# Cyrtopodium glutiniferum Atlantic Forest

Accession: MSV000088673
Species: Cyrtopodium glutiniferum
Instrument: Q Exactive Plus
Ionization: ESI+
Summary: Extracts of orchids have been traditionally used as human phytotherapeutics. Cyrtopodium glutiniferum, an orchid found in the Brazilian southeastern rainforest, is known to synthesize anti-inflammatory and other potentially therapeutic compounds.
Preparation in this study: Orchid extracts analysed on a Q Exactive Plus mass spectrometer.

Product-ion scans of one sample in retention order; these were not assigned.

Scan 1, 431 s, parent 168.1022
strong (>30%): 81.071 95.086 107.086 109.029 109.065 109.102 123.081 123.117 125.060 126.056 127.040 150.091 151.087 168.100

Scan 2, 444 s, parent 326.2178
strong (>30%): 98.985
medium (5-30%): 105.071 174.993 182.050 208.030 251.001 308.150
weak (<5%): 89.060 107.050 116.995 133.087 137.060 309.132

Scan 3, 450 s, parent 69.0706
strong (>30%): 53.003
weak (<5%): 54.006

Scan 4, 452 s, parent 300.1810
strong (>30%): 211.087 283.109
medium (5-30%): 185.071 235.087 239.082 247.087 256.098 258.113 265.099 265.144 284.093
weak (<5%): 89.060 107.050 283.172

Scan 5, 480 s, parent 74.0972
strong (>30%): 74.097
medium (5-30%): 56.050
weak (<5%): 57.034 57.045 57.054 58.030 58.066

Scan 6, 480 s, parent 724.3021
strong (>30%): 351.154 480.196 724.303
medium (5-30%): 226.069 298.090 352.156 368.144 397.159 481.201 508.192
weak (<5%): 221.090 297.106 379.148 653.266

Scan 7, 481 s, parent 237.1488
strong (>30%): 67.055 81.071 87.045 93.071 95.086 173.133 219.138 237.148
medium (5-30%): 79.055 91.055 117.070 131.086 159.117 220.097

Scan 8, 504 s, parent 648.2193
strong (>30%): 200.082 486.167 648.220
medium (5-30%): 201.086 229.084 230.093 454.140 487.172
weak (<5%): 70.066 107.050 214.098 227.108 228.078 470.135

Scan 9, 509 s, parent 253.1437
strong (>30%): 69.034 81.034 81.071 93.071 107.086 109.065 121.065 181.087 189.128 193.123 199.112 217.123 235.133 253.143

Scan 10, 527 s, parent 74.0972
strong (>30%): 74.097
medium (5-30%): 56.050 57.034
weak (<5%): 57.054 58.030

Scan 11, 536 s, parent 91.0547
strong (>30%): 91.055
medium (5-30%): 65.039

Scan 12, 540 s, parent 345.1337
strong (>30%): 107.050 127.076 204.064 313.108
medium (5-30%): 95.050 97.066 131.050 137.060 151.076 155.070 168.078 183.066 205.070 314.111

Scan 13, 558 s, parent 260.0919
strong (>30%): 131.050 151.075 166.087 232.098 260.091
medium (5-30%): 81.034 99.045 107.050 108.045 136.076 137.060 149.024 214.087 242.081

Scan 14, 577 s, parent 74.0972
strong (>30%): 74.097
medium (5-30%): 56.050
weak (<5%): 57.034 57.054 58.030

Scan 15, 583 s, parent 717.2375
strong (>30%): 205.048 717.236
medium (5-30%): 107.050 206.051 279.085
weak (<5%): 70.066 108.053 137.060 163.077 176.044 177.052 261.207 280.086 646.490

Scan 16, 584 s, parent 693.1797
strong (>30%): 693.181
medium (5-30%): 107.050 425.085 531.126
weak (<5%): 108.053 237.045 263.033 279.055 426.091 532.132 587.135

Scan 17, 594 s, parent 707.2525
strong (>30%): 137.060 247.058 409.111
medium (5-30%): 107.049 138.063 189.053 203.053 298.091 352.155 387.233 410.114 445.183 481.197 545.164

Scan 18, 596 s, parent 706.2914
strong (>30%): 351.154 480.197 706.293
medium (5-30%): 137.060 247.059 298.090 305.111 350.133 352.157 397.159 409.112 481.200 508.191
weak (<5%): 221.090

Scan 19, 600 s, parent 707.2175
strong (>30%): 137.060 247.059 707.212
medium (5-30%): 138.064 159.042 203.053 409.112 545.165 546.167
weak (<5%): 70.066 185.042 248.061 363.105 410.113

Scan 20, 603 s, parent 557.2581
strong (>30%): 362.080 377.103 539.157 540.160 557.259
medium (5-30%): 137.060 138.063 334.085 347.096 363.083 378.106 495.259
weak (<5%): 496.262 539.241

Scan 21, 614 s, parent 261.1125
strong (>30%): 137.060 261.109
medium (5-30%): 69.034 91.055 107.050 119.050 121.065 123.045 138.063 138.092 149.024 151.076
weak (<5%): 95.086 108.045

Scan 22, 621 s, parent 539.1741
strong (>30%): 137.060 138.064 312.132
medium (5-30%): 161.060 175.076 176.079 220.085 251.108 252.111 280.106 311.129 331.155 342.144 539.180

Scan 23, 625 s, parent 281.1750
strong (>30%): 69.071 81.071 83.086 93.071 107.086 123.081 161.096 245.155 263.165 281.172
medium (5-30%): 91.055 105.071 109.065 119.086

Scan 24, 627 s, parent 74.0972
strong (>30%): 74.097
medium (5-30%): 56.050
weak (<5%): 57.034 57.054 58.030 58.066

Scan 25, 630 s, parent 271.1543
strong (>30%): 271.153
medium (5-30%): 67.055 71.050 81.071 91.055 93.071 95.086 105.071 109.102 121.102 133.101 186.092 235.133 253.142

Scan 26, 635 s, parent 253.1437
strong (>30%): 67.055 79.055 81.034 81.071 85.029 91.055 93.071 95.086 97.066 98.985 107.086 121.102 235.132 253.141

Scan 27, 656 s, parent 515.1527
strong (>30%): 70.066 84.081 85.065 86.097 97.029 103.039 107.050 109.029 137.060 345.063 471.222

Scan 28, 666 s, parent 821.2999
strong (>30%): 205.048 821.300
medium (5-30%): 175.038 232.071 411.143 429.155 625.226
weak (<5%): 107.050 206.052 218.056 412.145 415.139 417.120 441.153

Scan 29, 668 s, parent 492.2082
strong (>30%): 121.065 137.060 175.076 209.118 492.203
medium (5-30%): 138.063 160.052 161.060 181.086 187.076 194.094 205.086 210.121 311.129

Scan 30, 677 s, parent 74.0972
strong (>30%): 74.097
medium (5-30%): 56.050
weak (<5%): 57.034 57.046 57.054 58.030

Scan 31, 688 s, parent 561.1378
strong (>30%): 561.139
medium (5-30%): 137.060 263.032
weak (<5%): 122.037 138.064 175.016 264.036 425.086 426.089

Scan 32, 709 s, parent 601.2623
strong (>30%): 137.060 161.061 327.122 365.107 378.264 497.268
medium (5-30%): 52.929 62.916 86.097 397.710 515.286

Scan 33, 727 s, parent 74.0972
strong (>30%): 74.097
medium (5-30%): 56.050
weak (<5%): 57.034 57.054 58.030

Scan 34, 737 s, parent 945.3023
strong (>30%): 107.050 247.058 347.096 945.305
medium (5-30%): 108.053 137.060 515.153
weak (<5%): 184.821 275.943 319.329 348.101 441.942 646.528 724.949

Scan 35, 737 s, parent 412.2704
strong (>30%): 102.055 120.066 394.260 412.275
medium (5-30%): 70.066 74.061 81.070 95.086 107.050 119.086 125.097 137.060 376.249 395.264

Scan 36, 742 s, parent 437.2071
strong (>30%): 107.050 331.166 437.210
medium (5-30%): 271.145 332.169 333.205 376.247 420.238
weak (<5%): 108.053 128.032 178.087 180.066 257.129 351.214

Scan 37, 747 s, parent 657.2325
strong (>30%): 657.232
medium (5-30%): 137.060
weak (<5%): 54.908 72.082 86.097 97.897 107.050 138.064 146.900 400.053 405.992 412.188 545.528

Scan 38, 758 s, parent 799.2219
strong (>30%): 799.223
medium (5-30%): 107.050 531.126
weak (<5%): 237.029 263.033 532.130 693.182

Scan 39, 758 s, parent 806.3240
strong (>30%): 107.050 159.042 189.053 427.174
medium (5-30%): 108.053 175.037 356.124 413.158 414.166 441.190 458.193 595.217 610.239 806.323

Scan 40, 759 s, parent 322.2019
strong (>30%): 304.191 322.201
medium (5-30%): 81.070 93.070 95.086 127.040 137.060 178.087 276.196 286.179 291.100 305.193
weak (<5%): 107.049 287.162

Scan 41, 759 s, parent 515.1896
strong (>30%): 107.050 515.187
medium (5-30%): 247.059 440.147
weak (<5%): 81.034 84.081 108.053 129.031 137.060 248.061 353.234 385.397 425.123 441.147

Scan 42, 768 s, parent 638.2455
strong (>30%): 107.050 189.053 442.160 638.245
medium (5-30%): 108.053 427.138 441.099 442.103
weak (<5%): 137.060 205.048 257.082 369.120 397.128 441.153

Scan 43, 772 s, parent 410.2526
strong (>30%): 410.254
medium (5-30%): 102.055 109.065 374.235
weak (<5%): 56.050 70.066 74.061 81.071 105.071 119.086 120.066 291.197 349.357 392.239

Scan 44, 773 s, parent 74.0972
strong (>30%): 74.097
medium (5-30%): 56.050
weak (<5%): 57.034 57.054 58.030

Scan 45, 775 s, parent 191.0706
strong (>30%): 103.055 105.071 131.050 133.065 148.052 163.076 191.069
medium (5-30%): 58.066 93.071 107.086 118.042 119.050 121.102 131.086

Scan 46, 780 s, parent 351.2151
strong (>30%): 351.214
weak (<5%): 67.055 81.070 93.070 95.086 99.044 107.050 109.102 120.081 168.137 173.130 177.054 320.103 334.200

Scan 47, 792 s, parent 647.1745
strong (>30%): 647.173
medium (5-30%): 137.060 167.070 181.050 314.920 389.156

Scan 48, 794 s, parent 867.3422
strong (>30%): 189.053 867.343
medium (5-30%): 190.056 205.048 416.146 444.178 457.184 458.191
weak (<5%): 175.037 443.171 471.201 625.225 640.251 655.243

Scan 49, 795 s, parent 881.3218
strong (>30%): 205.048 881.320
medium (5-30%): 218.055 232.071 249.075 415.136 429.153 471.163 655.236
weak (<5%): 206.052 416.139 430.158 472.169 641.222

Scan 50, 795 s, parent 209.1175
strong (>30%): 91.055 93.071 106.042 107.086 109.065 121.065 149.060 149.097 151.112 163.112 177.055 191.107 191.143 209.116

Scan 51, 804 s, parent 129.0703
strong (>30%): 84.082 129.071
weak (<5%): 56.050 67.055 70.066 74.097 83.050 84.045 85.066 88.076 95.050 103.055 112.076 113.060

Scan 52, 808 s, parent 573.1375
strong (>30%): 573.138
medium (5-30%): 107.050 263.033
weak (<5%): 95.087 105.122 108.053 131.050 137.060 170.216 221.219 367.079 467.093 513.269

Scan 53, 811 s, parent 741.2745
strong (>30%): 205.048 741.273
medium (5-30%): 107.050 137.060 235.787 293.099 306.140 307.117 422.123 540.449 718.969 719.101
weak (<5%): 68.933 134.059

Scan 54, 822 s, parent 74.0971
strong (>30%): 74.097
medium (5-30%): 56.050
weak (<5%): 57.034 57.054 58.030

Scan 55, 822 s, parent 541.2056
strong (>30%): 541.200
medium (5-30%): 303.069
weak (<5%): 91.054 137.059 151.074 235.169 250.247 304.071 379.242 380.250 381.132 455.229 497.212 523.254

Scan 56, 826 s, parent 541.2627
strong (>30%): 303.070 541.260
medium (5-30%): 84.081 137.059 151.075 304.069 523.250
weak (<5%): 203.051 275.126 276.131 279.190 285.057 361.232 499.312

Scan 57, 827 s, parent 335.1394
strong (>30%): 261.076
medium (5-30%): 107.051 215.071 228.078 246.053 257.082 259.097 262.080 289.108
weak (<5%): 177.055 201.054 216.077 218.057 222.092

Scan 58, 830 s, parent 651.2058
strong (>30%): 137.060 651.202
medium (5-30%): 113.060
weak (<5%): 67.055 107.049 230.055 231.063 238.908

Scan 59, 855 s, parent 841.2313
strong (>30%): 841.232
medium (5-30%): 107.050
weak (<5%): 137.060 167.071 380.437 555.606 573.143 719.069

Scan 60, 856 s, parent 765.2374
strong (>30%): 435.126 765.236
medium (5-30%): 107.049 128.904 137.060 145.029 167.071 177.055 391.118 414.993 436.131 718.772
